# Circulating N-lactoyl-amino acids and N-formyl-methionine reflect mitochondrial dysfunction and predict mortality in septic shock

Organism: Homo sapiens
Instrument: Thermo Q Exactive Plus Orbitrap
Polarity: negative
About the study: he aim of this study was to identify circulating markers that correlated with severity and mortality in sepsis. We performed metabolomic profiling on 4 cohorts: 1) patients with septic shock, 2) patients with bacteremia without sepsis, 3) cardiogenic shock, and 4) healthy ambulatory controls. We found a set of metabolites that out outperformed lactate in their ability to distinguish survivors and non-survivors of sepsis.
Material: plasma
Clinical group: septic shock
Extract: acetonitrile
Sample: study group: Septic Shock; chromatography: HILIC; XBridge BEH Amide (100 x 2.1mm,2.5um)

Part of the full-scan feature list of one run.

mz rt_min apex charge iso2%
236.078 6.54 4.2e4 - -
88.004 6.54 4.1e4 - -
476.966 6.54 4.1e4 - -
394.006 6.54 4.0e4 - -
418.779 6.54 3.6e4 - -
95.952 6.54 3.5e4 - -
230.031 6.56 7.0e5 - -
238.892 6.56 5.5e5 - -
88.988 6.56 4.9e5 - -
260.873 6.56 4.8e5 - -
196.923 6.56 4.6e5 - -
149.009 6.56 4.5e5 - -
190.036 6.56 4.3e5 - -
336.859 6.56 3.2e5 - -
96.992 6.56 2.8e5 - -
358.841 6.56 2.2e5 - -
342.877 6.56 2.1e5 - -
142.051 6.56 1.8e5 - -
456.809 6.56 1.8e5 - -
402.805 6.56 1.8e5 - -
380.823 6.56 1.8e5 - -
218.905 6.56 1.7e5 - -
373.010 6.56 1.7e5 - -
96.965 6.56 1.6e5 - -
122.025 6.56 1.4e5 - -
96.930 6.56 1.4e5 - -
166.015 6.56 1.3e5 - -
478.790 6.56 1.2e5 - -
544.736 6.56 9.8e4 - -
484.808 6.56 9.4e4 - -
134.916 6.56 9.1e4 - -
96.950 6.56 8.8e4 - -
276.847 6.56 8.7e4 - -
331.839 6.56 7.6e4 - -
254.866 6.56 5.6e4 - -
106.041 6.56 5.5e4 - -
454.984 6.56 4.7e4 - -
396.797 6.56 4.6e4 - -
262.869 6.56 4.3e4 - -
85.030 6.58 6.7e5 - -
282.948 6.58 3.6e5 - -
299.025 6.58 2.2e5 - -
240.938 6.58 2.1e5 - -
227.104 6.58 1.7e5 - -
322.941 6.58 1.6e5 - -
303.084 6.58 1.3e5 - -
189.041 6.58 8.7e4 - -
236.988 6.58 8.4e4 - -
298.922 6.58 7.3e4 - -
427.140 6.58 7.1e4 - -
433.002 6.58 6.6e4 - -
388.913 6.58 5.7e4 - -
135.045 6.58 4.4e4 - -
338.915 6.58 4.2e4 - -
134.895 6.58 3.8e4 - -
210.972 6.58 3.7e4 - -
196.054 6.61 9.4e5 - -
116.929 6.61 6.8e5 - -
172.958 6.61 5.8e5 - -
194.906 6.61 5.2e5 - -
404.944 6.61 5.5e4 - -
224.906 6.61 4.9e4 - -
272.883 6.61 3.8e4 - -
470.916 6.61 3.6e4 - -
175.025 6.63 3.0e5 - -
147.041 6.63 1.1e5 - -
73.030 6.67 5.2e5 - -
160.025 6.67 1.6e5 - -
145.539 6.68 7.4e5 - -
114.056 6.68 5.4e5 - -
86.024 6.68 4.2e5 - -
935.194 6.68 3.5e5 - -
201.088 6.68 2.8e5 - -
348.999 6.68 2.3e5 - -
203.067 6.68 2.1e5 - -
102.020 6.68 1.5e5 - -
100.041 6.68 1.3e5 - -
131.082 6.68 1.2e5 - -
130.087 6.68 9.4e4 - -
88.040 6.70 1.0e6 - -
233.078 6.70 1.0e6 - -
143.082 6.70 9.9e5 - -
159.114 6.70 9.7e5 - -
157.098 6.70 5.6e5 - -
168.006 6.70 3.5e5 - -
73.023 6.70 2.5e5 - -
330.041 6.70 2.0e5 - -
229.083 6.70 1.2e5 - -
87.031 6.70 8.3e4 - -
721.068 6.72 8.9e5 - -
340.022 6.72 6.7e5 - -
203.104 6.72 6.4e5 - -
329.232 6.72 5.6e5 - -
989.104 6.72 5.1e5 - -
77.298 6.72 4.2e5 - -
82.259 6.72 3.9e5 - -
366.986 6.72 3.7e5 - -
505.040 6.72 3.7e5 - -
169.977 6.72 3.4e5 - -
369.060 6.72 3.2e5 - -
